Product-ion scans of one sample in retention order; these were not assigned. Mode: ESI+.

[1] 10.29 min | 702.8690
[226.950, 100] [158.966, 29] [362.931, 12] [216.926, 8]
[293.854, 4] [700.600, 4] [302.001, 3] [294.943, 3]
[378.323, 3] [227.950, 3] [303.883, 3] [351.013, 3]
[499.331, 3] [569.449, 3]

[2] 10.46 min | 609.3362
[609.339, 100] [200.948, 27] [135.003, 23] [226.942, 17]
[158.959, 16] [270.981, 13] [283.261, 13] [607.340, 9]
[200.913, 8] [607.494, 6] [606.432, 6] [407.205, 5]
[606.496, 5] [266.112, 5] [332.190, 5] [607.406, 5]
[204.112, 4] [283.220, 4] [269.979, 4] [549.002, 4]
[495.240, 4]

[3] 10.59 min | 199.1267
[181.115, 100] [182.114, 30] [169.077, 14] [153.082, 9]
[137.048, 6] [171.026, 6] [111.039, 6] [105.080, 5]
[166.082, 4] [154.053, 4] [148.978, 4] [166.034, 4]

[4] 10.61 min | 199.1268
[181.114, 100] [169.075, 22] [182.116, 22] [153.052, 8]
[169.041, 7] [153.081, 6] [117.027, 5] [137.054, 5]
[126.054, 5] [150.977, 5] [182.088, 5] [173.025, 4]
[152.073, 4] [183.114, 4]

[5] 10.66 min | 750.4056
[709.379, 100] [711.378, 53] [710.382, 46] [712.382, 17]
[693.347, 3] [713.384, 2] [694.354, 2] [695.355, 1]
[616.565, 1] [750.406, 1] [653.320, 1]

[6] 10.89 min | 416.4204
[416.423, 100] [213.014, 9] [165.049, 5] [317.300, 5]
[347.237, 5]

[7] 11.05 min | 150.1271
[150.130, 100] [107.075, 71] [122.094, 65] [123.967, 53]
[125.110, 38] [108.074, 30] [96.080, 28] [111.091, 28]
[107.056, 22] [134.096, 20] [123.086, 17]

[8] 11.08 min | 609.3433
[609.341, 100] [283.258, 39] [200.951, 33] [270.979, 20]
[135.000, 20] [158.961, 13] [283.214, 13] [284.262, 11]
[204.062, 11] [268.962, 9] [226.937, 9] [607.483, 9]
[606.495, 7] [607.392, 7] [204.996, 7] [202.983, 6]
[338.950, 6] [336.926, 6] [191.027, 6] [311.243, 6]
[176.055, 5] [337.987, 5] [265.248, 5] [329.241, 5]

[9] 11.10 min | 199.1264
[181.115, 100] [169.081, 13] [182.119, 13] [169.046, 9]
[153.046, 8] [183.107, 6] [170.085, 5] [171.078, 5]
[155.046, 4] [132.045, 4] [109.041, 3] [185.106, 3]
[132.936, 3] [154.060, 3] [183.127, 3]

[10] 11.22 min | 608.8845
[270.975, 100] [135.002, 55] [200.950, 53] [283.259, 52]
[226.952, 49] [132.981, 28] [184.972, 18] [268.961, 18]
[158.963, 17] [226.902, 17] [270.937, 15] [134.984, 15]
[118.974, 15] [607.283, 13] [425.038, 13] [364.926, 11]
[393.310, 11] [606.427, 11] [284.257, 11] [476.967, 11]
[276.174, 11] [254.980, 10] [204.989, 10] [407.210, 10]
[363.041, 10] [340.042, 10] [379.950, 10] [414.901, 10]

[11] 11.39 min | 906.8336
[226.950, 100] [362.925, 38] [430.916, 36] [294.944, 16]
[283.258, 13] [226.902, 11] [158.971, 10] [227.953, 9]
[566.897, 9] [311.292, 8] [218.901, 7] [134.998, 6]
[498.880, 6] [283.182, 5] [566.865, 5] [296.976, 5]
[268.954, 4] [127.864, 4] [311.925, 4] [358.931, 4]
[329.224, 4] [430.822, 4] [347.000, 4] [363.952, 4]
[496.018, 4] [158.928, 4] [211.052, 4] [286.988, 4]

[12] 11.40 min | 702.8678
[226.950, 100] [158.965, 23] [294.947, 11] [227.954, 6]
[362.919, 3] [430.908, 3] [226.877, 2] [230.036, 2]
[159.971, 2] [228.965, 2] [227.014, 2] [387.044, 2]
[168.008, 2] [175.033, 2]

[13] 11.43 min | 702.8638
[226.950, 100] [158.965, 31] [362.924, 11] [294.938, 6]
[227.951, 6] [365.028, 4] [454.959, 3] [162.018, 2]
[294.906, 2] [120.989, 2] [292.938, 2]

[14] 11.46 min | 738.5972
[670.607, 100] [671.607, 46] [672.615, 13] [226.955, 7]
[670.426, 5] [672.567, 3] [673.621, 3] [270.969, 3]
[671.450, 2] [735.570, 2] [673.589, 2] [158.952, 2]
[341.185, 2] [670.732, 2] [671.336, 2] [191.038, 2]
[132.983, 2]

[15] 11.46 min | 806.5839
[670.614, 100] [671.616, 62] [672.606, 16] [146.980, 7]
[226.945, 7] [176.058, 6] [670.414, 5] [270.982, 5]
[397.231, 4] [132.982, 4] [243.940, 3] [437.177, 3]
[281.990, 3] [133.970, 3] [672.527, 3] [134.963, 3]
[204.255, 3] [158.962, 3] [243.102, 3] [738.992, 3]

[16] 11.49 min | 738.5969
[670.610, 100] [671.616, 40] [672.609, 13] [226.952, 7]
[671.491, 4] [270.975, 3] [260.957, 2] [134.995, 2]
[158.966, 2] [264.930, 2] [671.300, 2] [209.975, 2]
[213.010, 2] [466.961, 2] [236.166, 2] [464.921, 2]
[326.988, 2] [312.044, 2]

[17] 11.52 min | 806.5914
[670.609, 100] [671.613, 58] [672.625, 15] [226.951, 8]
[670.460, 7] [604.467, 5] [158.965, 5] [672.533, 5]
[393.298, 5] [749.483, 4] [533.164, 4] [260.036, 4]
[300.969, 4] [251.011, 4] [375.047, 4] [672.499, 4]
[437.192, 4]

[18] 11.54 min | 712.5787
[644.590, 100] [645.594, 42] [226.952, 20] [646.583, 13]
[644.467, 11] [158.968, 5] [132.986, 3] [328.099, 3]

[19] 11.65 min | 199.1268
[181.113, 100] [169.078, 31] [182.112, 15] [153.045, 13]
[183.113, 11] [173.042, 9] [132.971, 8] [170.044, 8]
[148.978, 7] [154.055, 7] [169.041, 7] [143.073, 6]
[185.115, 6] [169.017, 6] [125.938, 5] [138.062, 5]
[153.084, 5] [157.074, 5] [150.940, 4]

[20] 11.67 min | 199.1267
[181.115, 100] [169.080, 36] [182.115, 24] [153.051, 17]
[170.086, 14] [123.039, 13] [169.052, 13] [154.058, 11]
[183.115, 9] [148.979, 9] [155.025, 8] [184.109, 8]
[181.070, 7] [149.993, 7] [183.073, 6] [171.076, 6]

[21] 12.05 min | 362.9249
[158.962, 100] [226.946, 35] [361.139, 28] [213.008, 7]
[360.351, 7] [305.145, 6] [186.107, 5]

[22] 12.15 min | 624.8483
[622.031, 100] [158.963, 24] [216.924, 20] [226.951, 18]
[623.024, 18] [540.001, 12] [621.924, 11] [218.918, 9]
[477.998, 8] [200.954, 6] [455.988, 6] [558.011, 5]
[413.961, 5] [393.968, 5] [331.956, 5] [291.938, 5]
[475.994, 4] [621.875, 4] [200.937, 4] [415.985, 4]
[287.945, 4] [457.987, 4] [243.942, 4] [289.942, 3]
[334.939, 3] [150.935, 3] [373.947, 3] [559.018, 3]

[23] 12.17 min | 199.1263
[181.115, 100] [148.976, 17] [169.081, 17] [182.116, 14]
[169.042, 8] [153.047, 5] [150.970, 5] [123.039, 4]
[153.083, 4] [173.039, 4] [141.048, 3] [155.025, 3]
[171.074, 3] [170.083, 3] [183.111, 3] [154.056, 3]
[154.042, 2] [156.034, 2] [160.056, 2] [95.059, 2]
[185.117, 1] [151.070, 1] [171.097, 1] [132.957, 1]
[166.094, 1] [138.064, 1] [184.106, 1] [97.069, 1]

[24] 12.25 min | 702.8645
[226.951, 100] [158.964, 20] [362.925, 11] [430.909, 5]
[294.938, 4] [227.950, 3] [228.956, 1] [498.909, 1]

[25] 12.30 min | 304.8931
[226.893, 100] [256.881, 31] [254.889, 24] [228.889, 16]
[214.893, 15] [282.880, 14] [215.897, 12] [172.863, 11]
[200.891, 11] [224.890, 11] [235.907, 10] [217.901, 9]
[190.876, 9] [216.881, 8] [225.889, 7] [231.898, 7]
[258.886, 7] [189.868, 6] [208.887, 6] [182.883, 6]
[238.873, 6] [171.871, 5] [180.870, 5] [218.871, 5]
[227.900, 5] [198.903, 5] [210.881, 4] [213.906, 4]

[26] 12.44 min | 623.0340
[540.008, 100] [623.032, 91] [477.987, 37] [558.018, 34]
[475.997, 28] [393.969, 24] [455.986, 24] [413.977, 14]
[415.976, 14] [541.008, 10] [331.953, 9] [351.959, 9]
[457.986, 8] [289.941, 7] [125.991, 6] [290.931, 5]
[291.939, 5] [329.959, 5] [287.945, 5] [478.980, 5]
[353.953, 4] [333.947, 4] [395.970, 4] [373.967, 4]
[269.937, 4] [274.925, 4] [352.945, 4] [416.954, 4]

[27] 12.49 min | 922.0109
[922.015, 100] [301.136, 21] [264.875, 3] [705.998, 3]
[906.492, 3] [302.125, 3] [707.623, 3] [300.283, 2]
[789.978, 2] [282.869, 2] [912.635, 2] [789.899, 2]
[370.832, 2] [604.765, 2] [390.285, 2] [514.773, 2]
[782.452, 2] [334.837, 2] [740.997, 2] [819.010, 2]
[250.941, 2] [308.826, 2] [662.217, 2]

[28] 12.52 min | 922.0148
[922.009, 100] [301.141, 18] [282.883, 3] [370.844, 3]
[903.953, 3] [724.146, 2] [828.546, 2] [643.986, 2]
[319.902, 2] [224.945, 2] [302.148, 2] [736.832, 2]
[250.939, 2] [159.069, 2] [210.908, 2] [724.928, 2]
[492.748, 2] [695.963, 2] [248.904, 2] [610.694, 2]
[885.553, 2] [896.677, 2] [268.836, 2] [789.883, 2]
[789.980, 2] [677.964, 2] [438.751, 2]

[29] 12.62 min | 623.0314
[540.007, 100] [623.031, 83] [477.989, 41] [558.016, 33]
[393.970, 27] [475.993, 23] [455.987, 20] [413.978, 16]
[415.970, 15] [541.009, 14] [331.954, 13] [457.982, 8]
[351.962, 8] [289.945, 8] [395.964, 6] [287.948, 5]
[353.956, 5] [373.963, 5] [290.928, 5] [559.018, 5]
[333.948, 4] [478.984, 4] [269.940, 4] [329.955, 4]
[291.940, 4] [125.991, 4] [204.976, 4] [311.944, 4]

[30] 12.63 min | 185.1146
[131.973, 100] [136.950, 47] [97.967, 44] [116.971, 44]
[113.963, 43] [148.968, 38] [159.973, 22] [150.956, 19]
[114.960, 16] [126.952, 11] [118.970, 11] [131.939, 10]
[154.964, 9] [98.960, 9] [149.991, 9] [125.957, 9]
[164.954, 8] [132.958, 8] [100.925, 8] [118.941, 8]
[130.963, 7] [147.962, 7] [141.954, 7] [99.948, 6]
[160.970, 6] [98.981, 6] [97.945, 6] [121.959, 6]

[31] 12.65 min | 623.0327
[540.006, 100] [623.031, 88] [477.989, 42] [558.018, 37]
[475.995, 26] [393.970, 23] [455.988, 21] [413.976, 18]
[415.972, 16] [331.953, 13] [541.007, 12] [351.959, 10]
[289.943, 8] [457.985, 7] [125.992, 6] [395.967, 6]
[290.929, 5] [287.946, 5] [269.936, 5] [478.990, 5]
[353.953, 5] [373.964, 5] [309.954, 4] [559.020, 4]
[329.958, 4] [292.924, 4] [291.938, 4] [333.943, 4]

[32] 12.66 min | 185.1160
[131.974, 100] [148.959, 60] [116.970, 60] [136.952, 53]
[97.967, 49] [148.977, 42] [113.963, 39] [150.957, 28]
[154.964, 24] [159.973, 20] [132.966, 18] [124.952, 12]
[98.969, 12] [117.980, 11] [130.966, 11] [96.939, 11]
[114.958, 11] [118.968, 11] [117.958, 9] [125.963, 9]
[126.967, 9] [115.971, 8] [112.956, 8] [142.961, 8]
[139.119, 8] [131.928, 8] [140.148, 7] [133.941, 7]

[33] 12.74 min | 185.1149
[131.973, 100] [113.963, 58] [97.967, 45] [136.951, 41]
[148.973, 39] [116.970, 36] [150.952, 28] [132.974, 21]
[116.957, 20] [154.959, 19] [159.973, 18] [118.946, 13]
[140.142, 12] [125.958, 12] [149.971, 12] [142.953, 11]
[124.947, 10] [141.954, 8] [97.934, 8] [112.090, 7]
[139.126, 7] [138.949, 7] [155.968, 7] [100.958, 7]
[147.970, 7] [114.936, 6] [163.052, 6] [151.976, 6]

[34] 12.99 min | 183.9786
[131.973, 100] [113.964, 73] [97.966, 66] [148.969, 45]
[136.952, 34] [116.972, 26] [114.961, 22] [159.969, 20]
[118.945, 20] [154.965, 19] [132.956, 16] [130.966, 12]
[177.979, 11] [132.909, 9] [124.897, 8] [118.928, 8]
[115.997, 8] [115.979, 7] [107.952, 7] [112.957, 7]
[126.967, 7] [160.910, 7] [164.939, 6] [96.938, 6]
[99.948, 6] [146.982, 6] [123.089, 6] [140.125, 6]

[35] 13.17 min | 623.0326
[540.007, 100] [623.032, 92] [477.990, 35] [558.017, 35]
[475.993, 27] [455.988, 22] [393.970, 21] [415.973, 15]
[413.978, 15] [331.954, 13] [541.009, 12] [351.960, 9]
[457.985, 7] [289.942, 7] [373.962, 5] [353.957, 5]
[478.987, 5] [559.023, 5] [290.928, 5] [269.936, 4]
[287.946, 4] [291.938, 4] [333.946, 4] [329.958, 4]
[125.991, 4] [395.968, 4] [352.939, 3] [311.948, 3]

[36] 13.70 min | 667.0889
[622.028, 100] [623.029, 13] [540.005, 11] [624.032, 4]
[477.982, 4] [558.018, 2] [539.945, 2] [476.000, 2]
[602.032, 1] [455.998, 1] [540.995, 1] [621.816, 1]
[622.941, 1] [329.946, 1] [331.945, 1]

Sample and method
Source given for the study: animalia
Instrument: maXis
Preparation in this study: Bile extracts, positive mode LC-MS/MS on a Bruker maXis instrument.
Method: positive mode LC-MS/MS, maXis
Material: bile
Project: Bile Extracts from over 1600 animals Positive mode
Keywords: Bile Acids, Animals, Bile Salts
